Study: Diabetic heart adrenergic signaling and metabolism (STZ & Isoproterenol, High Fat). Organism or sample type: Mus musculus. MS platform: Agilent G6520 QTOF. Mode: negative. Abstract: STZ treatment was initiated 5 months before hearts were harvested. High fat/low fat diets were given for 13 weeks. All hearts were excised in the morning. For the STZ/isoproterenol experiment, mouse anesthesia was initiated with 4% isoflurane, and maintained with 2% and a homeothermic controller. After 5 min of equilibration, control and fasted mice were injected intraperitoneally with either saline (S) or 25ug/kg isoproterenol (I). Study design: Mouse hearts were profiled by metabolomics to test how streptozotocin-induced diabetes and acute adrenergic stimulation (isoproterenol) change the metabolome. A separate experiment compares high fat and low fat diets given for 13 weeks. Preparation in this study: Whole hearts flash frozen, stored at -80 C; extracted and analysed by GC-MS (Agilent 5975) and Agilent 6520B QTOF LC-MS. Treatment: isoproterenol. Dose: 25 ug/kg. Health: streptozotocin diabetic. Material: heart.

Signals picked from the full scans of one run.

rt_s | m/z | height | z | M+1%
1480 | 209.026 | 1.6e3 | - | -
1480 | 114.996 | 1.0e3 | - | -
1481 | 206.057 | 3.0e3 | - | -
1481 | 299.489 | 2.7e3 | 2 | 30
1481 | 266.077 | 2.3e3 | - | -
1481 | 338.975 | 1.5e3 | 2 | 50
1481 | 251.496 | 1.5e3 | 2 | 40
1481 | 418.058 | 1.2e3 | - | -
1481 | 938.966 | 1.0e3 | - | -
1481 | 210.988 | 1.0e3 | - | -
1481 | 501.003 | 9.1e2 | - | -
1482 | 382.084 | 3.1e3 | 1 | 16
1482 | 581.976 | 3.0e3 | 1 | 36
1482 | 274.868 | 1.6e3 | - | -
1482 | 352.843 | 1.5e3 | - | -
1482 | 504.004 | 1.3e3 | - | -
1482 | 659.952 | 1.1e3 | - | -
1482 | 347.480 | 1.1e3 | - | -
1482 | 377.465 | 9.9e2 | - | -
1482 | 442.050 | 9.7e2 | - | -
1483 | 269.505 | 3.7e3 | 2 | 27
1483 | 172.515 | 3.5e3 | - | -
1483 | 599.987 | 2.6e3 | 1 | 27
1483 | 562.002 | 1.4e3 | 1 | 38
1483 | 925.105 | 1.4e3 | 1 | 43
1483 | 312.983 | 1.0e3 | - | -
1483 | 524.013 | 8.9e2 | - | -
1484 | 346.040 | 4.2e3 | - | -
1484 | 290.484 | 3.9e3 | 2 | 38
1484 | 338.476 | 2.8e3 | - | -
1484 | 312.486 | 2.5e3 | - | -
1484 | 78.954 | 1.4e3 | - | -
1484 | 342.468 | 1.3e3 | 2 | 48
1484 | 566.017 | 1.2e3 | - | -
1484 | 250.046 | 1.2e3 | - | -
1484 | 238.508 | 1.1e3 | - | -
1484 | 162.069 | 1.1e3 | - | -
1484 | 291.485 | 9.6e2 | - | -
1484 | 625.990 | 9.3e2 | - | -
1485 | 506.009 | 1.8e3 | 1 | 26
1485 | 677.962 | 1.5e3 | - | -
1485 | 293.877 | 1.5e3 | - | -
1485 | 625.980 | 1.2e3 | - | -
1485 | 541.987 | 9.5e2 | - | -
1486 | 370.852 | 1.3e3 | - | -
1486 | 107.029 | 8.0e2 | - | -
1487 | 398.846 | 8.2e2 | - | -
1488 | 329.470 | 1.5e3 | - | -
1488 | 294.875 | 1.5e3 | - | -
1488 | 176.036 | 9.1e2 | - | -
1490 | 194.906 | 2.2e3 | - | -
1490 | 233.034 | 8.4e2 | - | -
1491 | 350.844 | 1.1e3 | - | -
1495 | 287.896 | 1.2e3 | - | -
1498 | 318.868 | 9.2e2 | - | -
1501 | 230.905 | 1.0e3 | - | -
1506 | 223.991 | 8.2e2 | - | -
1507 | 274.866 | 1.0e3 | - | -
1510 | 156.937 | 1.9e3 | - | -
1510 | 314.892 | 1.1e3 | - | -
1510 | 318.871 | 9.7e2 | - | -
1511 | 330.896 | 1.0e3 | - | -
1512 | 330.902 | 1.0e3 | - | -
1512 | 332.843 | 8.2e2 | - | -
1513 | 276.918 | 8.0e2 | - | -
1516 | 174.945 | 2.1e3 | - | -
1516 | 194.910 | 1.7e3 | - | -
1517 | 395.851 | 8.8e2 | - | -
1523 | 173.948 | 2.3e3 | - | -
1523 | 808.085 | 9.9e2 | - | -
1525 | 335.887 | 1.6e3 | - | -
1525 | 314.891 | 1.2e3 | - | -
1528 | 274.867 | 1.5e3 | - | -
1530 | 440.855 | 1.4e3 | - | -
1532 | 350.844 | 8.7e2 | - | -
1533 | 330.894 | 8.9e2 | - | -
1534 | 439.856 | 9.3e2 | - | -
1534 | 1040.001 | 8.5e2 | - | -
1536 | 412.811 | 8.0e2 | - | -
1538 | 338.880 | 1.3e3 | - | -
1538 | 395.849 | 8.1e2 | - | -
1539 | 230.904 | 1.1e3 | - | -
1540 | 312.892 | 2.4e3 | - | -
1541 | 197.946 | 8.0e2 | - | -
1542 | 380.887 | 8.2e2 | - | -
1543 | 194.907 | 1.6e3 | - | -
1543 | 274.870 | 1.2e3 | - | -
1546 | 136.928 | 3.7e3 | - | -
1547 | 311.893 | 1.2e3 | - | -
1550 | 366.873 | 1.0e3 | - | -
1550 | 293.877 | 9.8e2 | - | -
1552 | 370.850 | 9.6e2 | - | -
1553 | 335.887 | 1.7e3 | - | -
1553 | 259.909 | 1.6e3 | - | -
1554 | 440.851 | 9.9e2 | - | -
1557 | 198.944 | 2.4e3 | - | -
1557 | 174.944 | 1.6e3 | - | -
1557 | 505.967 | 1.6e3 | 1 | 21
1562 | 196.894 | 1.6e3 | - | -
1565 | 382.533 | 1.3e3 | 2 | 31
1566 | 398.845 | 9.1e2 | - | -
1567 | 138.932 | 1.2e3 | - | -
1568 | 370.854 | 9.9e2 | - | -
1569 | 371.521 | 3.1e3 | 2 | 27
1569 | 257.912 | 2.1e3 | - | -
1569 | 155.938 | 1.4e3 | - | -
1569 | 395.849 | 9.6e2 | - | -
1569 | 318.871 | 9.5e2 | - | -
1569 | 456.810 | 8.1e2 | 1 | 40
1570 | 330.901 | 1.1e3 | - | -
1570 | 313.894 | 8.5e2 | - | -
1573 | 447.985 | 2.3e3 | - | -
1573 | 260.907 | 1.2e3 | - | -
1575 | 294.875 | 1.0e3 | - | -
1577 | 337.883 | 1.5e3 | - | -
1577 | 382.535 | 1.0e3 | - | -
1578 | 312.893 | 2.2e3 | - | -
1580 | 440.851 | 1.2e3 | - | -
1580 | 273.870 | 8.0e2 | - | -
1582 | 274.868 | 1.4e3 | - | -
1583 | 366.871 | 1.0e3 | - | -
1585 | 233.912 | 4.1e3 | - | -
1586 | 330.901 | 9.4e2 | - | -
1587 | 116.954 | 1.4e3 | - | -
1587 | 332.844 | 8.3e2 | - | -
1588 | 311.895 | 8.3e2 | - | -
1589 | 194.897 | 2.2e3 | - | -
1589 | 473.266 | 8.6e2 | - | -
1590 | 664.303 | 8.1e2 | - | -
1591 | 179.025 | 1.5e3 | - | -
1592 | 432.245 | 1.5e3 | - | -
1592 | 581.337 | 8.4e2 | - | -
1592 | 574.284 | 8.0e2 | - | -
1593 | 288.896 | 4.0e3 | - | -
1593 | 268.888 | 9.4e2 | - | -
1593 | 651.331 | 8.5e2 | - | -
1593 | 691.341 | 8.0e2 | - | -
1594 | 503.264 | 1.2e3 | - | -
1595 | 587.289 | 1.1e3 | - | -
1595 | 661.341 | 1.1e3 | - | -
1596 | 473.267 | 1.3e3 | - | -
1596 | 685.331 | 1.0e3 | 1 | 48
1596 | 515.267 | 1.0e3 | - | -
1596 | 619.322 | 8.7e2 | - | -
1597 | 210.920 | 2.5e3 | - | -
1597 | 663.334 | 1.0e3 | - | -
1597 | 681.324 | 8.4e2 | - | -
1598 | 729.348 | 9.0e2 | - | -
1599 | 287.898 | 1.9e3 | - | -
1599 | 475.283 | 1.1e3 | - | -
1599 | 701.352 | 1.0e3 | - | -
1599 | 727.345 | 9.6e2 | - | -
1599 | 683.322 | 9.0e2 | 1 | 64
1599 | 645.329 | 8.6e2 | - | -
1599 | 657.314 | 8.3e2 | - | -
1600 | 607.356 | 1.5e3 | - | -
1600 | 643.336 | 1.4e3 | - | -
1600 | 765.350 | 8.0e2 | - | -
1601 | 194.901 | 2.6e3 | - | -
1601 | 673.342 | 1.5e3 | - | -
1601 | 591.309 | 1.3e3 | - | -
1601 | 663.327 | 1.2e3 | - | -
1601 | 697.327 | 1.2e3 | - | -
1601 | 366.872 | 8.8e2 | - | -
1602 | 601.302 | 1.6e3 | 1 | 51
1602 | 753.354 | 1.0e3 | - | -
1602 | 793.366 | 9.3e2 | 1 | 52
1602 | 675.329 | 8.6e2 | - | -
1603 | 699.355 | 1.6e3 | 1 | 53
1603 | 503.257 | 1.3e3 | - | -
1603 | 617.327 | 1.3e3 | - | -
1603 | 416.251 | 1.3e3 | - | -
1603 | 489.261 | 1.3e3 | - | -
1603 | 390.236 | 1.1e3 | - | -
1603 | 475.281 | 1.0e3 | - | -
1603 | 294.978 | 9.1e2 | - | -
1603 | 445.267 | 8.4e2 | - | -
1604 | 433.277 | 3.4e3 | - | -
1604 | 461.261 | 2.0e3 | - | -
1604 | 434.275 | 1.2e3 | - | -
1604 | 156.939 | 9.5e2 | - | -
1604 | 311.893 | 8.1e2 | - | -
1605 | 407.263 | 2.3e3 | - | -
1605 | 487.265 | 2.0e3 | - | -
1605 | 449.271 | 1.5e3 | - | -
1605 | 242.166 | 1.0e3 | - | -
1605 | 435.261 | 9.5e2 | - | -
1605 | 727.334 | 9.0e2 | - | -
1606 | 735.344 | 8.2e2 | - | -
1607 | 309.088 | 1.2e3 | - | -
1607 | 459.290 | 1.1e3 | - | -
1608 | 157.114 | 2.5e3 | - | -
1608 | 581.345 | 1.4e3 | - | -
1608 | 259.911 | 1.4e3 | - | -
1608 | 291.050 | 8.2e2 | - | -
1609 | 635.303 | 1.9e3 | 1 | 47
1609 | 230.974 | 1.1e3 | - | -
1610 | 447.258 | 1.6e3 | - | -
1610 | 301.144 | 8.3e2 | - | -
1610 | 380.893 | 8.3e2 | - | -
1611 | 589.253 | 1.6e3 | - | -
1611 | 566.258 | 1.4e3 | - | -
1611 | 563.097 | 1.3e3 | - | -
1611 | 260.907 | 9.7e2 | - | -
1611 | 402.997 | 9.6e2 | - | -
1611 | 383.051 | 8.8e2 | - | -
1611 | 447.000 | 8.1e2 | - | -
1611 | 174.049 | 7.9e2 | - | -
1612 | 679.194 | 1.8e3 | 1 | 53
1612 | 393.015 | 1.3e3 | - | -
1612 | 435.266 | 1.0e3 | - | -
1612 | 509.112 | 9.4e2 | - | -
1613 | 463.255 | 1.1e3 | - | -
1613 | 337.883 | 1.0e3 | - | -
1613 | 428.993 | 8.9e2 | - | -
1613 | 346.047 | 8.8e2 | - | -
1614 | 591.272 | 4.4e3 | 1 | 32
1614 | 171.129 | 2.1e3 | - | -
1614 | 416.253 | 1.1e3 | - | -
1615 | 565.252 | 3.2e3 | - | -
1615 | 330.901 | 8.8e2 | - | -
1616 | 563.237 | 1.7e3 | - | -
1616 | 280.971 | 1.3e3 | - | -
1617 | 611.292 | 3.6e3 | 1 | 31
1617 | 401.034 | 1.6e3 | - | -
1617 | 503.251 | 8.6e2 | - | -
1618 | 489.263 | 1.1e3 | 1 | 36
1618 | 400.034 | 8.9e2 | - | -
1619 | 330.963 | 1.8e3 | - | -
1619 | 110.995 | 8.6e2 | - | -
1619 | 607.358 | 8.2e2 | - | -
1620 | 380.960 | 2.9e3 | - | -
1620 | 399.036 | 2.6e3 | 1 | 33
1620 | 983.968 | 1.7e3 | - | -
1620 | 444.956 | 1.4e3 | - | -
1620 | 1122.998 | 8.4e2 | 2 | 160
1622 | 567.266 | 3.6e3 | 1 | 32
1623 | 430.956 | 3.5e3 | - | -
1623 | 663.320 | 1.1e3 | 1 | 49
1624 | 494.950 | 1.7e3 | - | -
1624 | 667.300 | 1.2e3 | - | -
1625 | 544.947 | 1.2e3 | - | -
1625 | 423.028 | 9.5e2 | - | -
1625 | 156.938 | 9.1e2 | - | -
1626 | 617.287 | 2.9e3 | 1 | 45
1626 | 593.283 | 2.5e3 | 1 | 43
1626 | 199.159 | 1.2e3 | - | -
1626 | 523.088 | 8.8e2 | - | -
1627 | 480.952 | 2.6e3 | - | -
1627 | 983.977 | 1.9e3 | - | -
1627 | 938.969 | 1.4e3 | - | -
1627 | 1123.521 | 1.3e3 | - | -
1627 | 1123.257 | 1.1e3 | - | -
1627 | 337.883 | 9.1e2 | - | -
1628 | 256.225 | 1.5e3 | - | -
1628 | 503.256 | 8.2e2 | - | -
1628 | 208.060 | 8.1e2 | - | -
1629 | 407.258 | 1.5e3 | 1 | 37
1629 | 530.951 | 1.1e3 | - | -
1629 | 213.175 | 8.2e2 | - | -
1632 | 266.138 | 1.4e3 | - | -
1632 | 868.541 | 1.1e3 | - | -
1632 | 1123.386 | 9.2e2 | - | -
1632 | 385.045 | 8.2e2 | - | -
1633 | 309.159 | 1.2e3 | - | -
1633 | 277.205 | 9.1e2 | - | -
1634 | 279.151 | 1.3e3 | - | -
1634 | 353.185 | 9.2e2 | - | -
1635 | 227.190 | 3.5e3 | 1 | 20
1635 | 309.163 | 1.5e3 | - | -
1635 | 297.139 | 1.2e3 | - | -
1635 | 196.896 | 8.8e2 | - | -
1636 | 639.322 | 2.5e3 | 1 | 40
1636 | 280.223 | 2.5e3 | - | -
1637 | 327.218 | 2.2e3 | - | -
1637 | 522.090 | 2.0e3 | - | -
1637 | 433.277 | 1.7e3 | - | -
1637 | 599.294 | 8.7e2 | - | -
1637 | 693.947 | 8.6e2 | - | -
1638 | 565.042 | 1.0e3 | 1 | 34
1639 | 311.153 | 3.7e3 | 1 | 33
1639 | 241.205 | 3.3e3 | - | -
1639 | 487.063 | 9.7e2 | - | -
1640 | 359.102 | 2.6e3 | 1 | 33
1640 | 523.082 | 1.1e3 | 1 | 45
1640 | 116.954 | 1.1e3 | - | -
1640 | 303.218 | 9.4e2 | - | -
1642 | 349.193 | 8.7e2 | - | -
1643 | 524.267 | 8.6e2 | - | -
1644 | 409.220 | 3.8e3 | 1 | 25
1644 | 337.189 | 1.4e3 | - | -
1644 | 557.435 | 1.0e3 | - | -
1644 | 329.235 | 1.0e3 | - | -
1644 | 446.115 | 9.7e2 | - | -
1644 | 381.214 | 9.5e2 | - | -
1645 | 543.079 | 4.3e3 | 1 | 57
1645 | 307.180 | 1.6e3 | - | -
1645 | 599.298 | 1.4e3 | - | -
1646 | 579.057 | 2.7e3 | 1 | 54
1646 | 595.295 | 2.2e3 | 1 | 42
1646 | 427.121 | 1.9e3 | 1 | 38
1646 | 828.962 | 1.6e3 | - | -
1646 | 603.938 | 1.6e3 | - | -
1646 | 569.076 | 1.0e3 | 1 | 51
1647 | 445.113 | 3.9e3 | - | -
1647 | 339.185 | 2.1e3 | 1 | 20
1647 | 485.065 | 1.7e3 | 1 | 35
1647 | 593.108 | 1.5e3 | 1 | 55
1647 | 435.246 | 1.1e3 | - | -
1647 | 587.086 | 8.1e2 | - | -
1647 | 539.117 | 8.1e2 | - | -
1648 | 693.947 | 8.3e2 | - | -
1649 | 539.123 | 8.1e2 | 1 | 55
1650 | 321.196 | 1.6e3 | - | -
1650 | 599.206 | 1.4e3 | - | -
1650 | 351.206 | 1.4e3 | - | -
1652 | 269.237 | 1.8e3 | - | -
1652 | 351.202 | 9.0e2 | - | -
1652 | 395.231 | 8.8e2 | - | -
1653 | 367.221 | 8.8e2 | - | -
1654 | 262.992 | 1.5e3 | - | -
1654 | 210.920 | 1.3e3 | - | -
1654 | 461.257 | 9.1e2 | - | -
1655 | 581.940 | 8.3e2 | - | -
1655 | 447.261 | 8.2e2 | - | -
1656 | 311.155 | 1.1e3 | - | -
1657 | 272.869 | 1.5e3 | - | -
1657 | 655.072 | 9.6e2 | - | -
1658 | 194.898 | 3.2e3 | - | -
1658 | 289.044 | 1.1e3 | - | -
1658 | 285.084 | 7.9e2 | - | -
1659 | 653.072 | 1.3e3 | - | -
1660 | 559.452 | 1.2e3 | - | -
1660 | 461.246 | 1.2e3 | - | -
1661 | 924.478 | 1.1e3 | - | -
1661 | 779.456 | 8.2e2 | - | -
1662 | 422.213 | 1.0e3 | - | -
1662 | 241.201 | 8.9e2 | - | -
1662 | 765.511 | 8.4e2 | - | -
1664 | 907.500 | 2.0e3 | - | -
1664 | 247.029 | 1.3e3 | - | -
1666 | 241.206 | 8.8e2 | - | -
1667 | 923.475 | 1.9e3 | - | -
1668 | 765.499 | 9.6e2 | - | -
1668 | 461.252 | 8.4e2 | - | -
1669 | 479.157 | 3.9e3 | 1 | 39
1669 | 791.558 | 1.2e3 | - | -
1670 | 897.557 | 8.2e2 | - | -
1671 | 262.993 | 1.4e3 | - | -
1671 | 369.222 | 1.2e3 | - | -
1672 | 227.189 | 1.1e3 | - | -
1673 | 369.215 | 8.9e2 | - | -
1674 | 325.172 | 9.6e2 | - | -
1674 | 197.797 | 8.9e2 | - | -
1676 | 967.514 | 1.2e3 | - | -
1676 | 579.115 | 9.8e2 | - | -
1678 | 791.546 | 1.1e3 | - | -
1678 | 696.147 | 8.5e2 | - | -
1679 | 913.539 | 1.9e3 | - | -
1679 | 257.911 | 1.1e3 | - | -
1679 | 241.204 | 8.8e2 | - | -
1679 | 461.246 | 8.0e2 | - | -
1680 | 422.213 | 9.6e2 | - | -
1680 | 247.035 | 9.2e2 | - | -
1681 | 943.477 | 1.3e3 | - | -
1681 | 325.165 | 9.4e2 | - | -
1681 | 259.910 | 8.9e2 | - | -
1682 | 391.271 | 2.2e3 | - | -
1682 | 908.502 | 1.1e3 | 1 | 90
1682 | 681.136 | 8.6e2 | - | -
1682 | 789.959 | 8.1e2 | - | -
1683 | 945.474 | 9.1e2 | - | -
1684 | 575.097 | 9.8e2 | - | -
1684 | 541.141 | 8.0e2 | - | -
1685 | 437.250 | 1.0e3 | 1 | 38
1685 | 325.016 | 9.3e2 | - | -
1685 | 802.524 | 9.1e2 | - | -
1685 | 777.514 | 8.1e2 | - | -
1686 | 775.125 | 2.2e3 | - | -
1686 | 577.114 | 1.4e3 | - | -
1686 | 327.214 | 8.6e2 | - | -
1687 | 944.479 | 1.0e3 | - | -
1687 | 325.170 | 8.0e2 | - | -
1688 | 369.225 | 9.9e2 | - | -
1688 | 640.187 | 8.5e2 | - | -
1689 | 773.125 | 2.6e3 | 1 | 62
1689 | 776.124 | 1.1e3 | 1 | 56
1690 | 521.088 | 1.3e3 | - | -
1690 | 765.508 | 1.2e3 | - | -
1691 | 539.122 | 8.2e2 | - | -
1692 | 623.325 | 1.6e3 | - | -
1693 | 959.941 | 1.3e3 | - | -
1695 | 553.173 | 1.3e3 | 1 | 47
1695 | 445.212 | 1.0e3 | - | -
1695 | 120.030 | 1.0e3 | - | -
1696 | 589.147 | 1.6e3 | 1 | 54
1697 | 367.228 | 2.1e3 | - | -
1697 | 332.256 | 1.3e3 | - | -
1697 | 289.047 | 1.1e3 | - | -
1697 | 872.499 | 8.0e2 | - | -
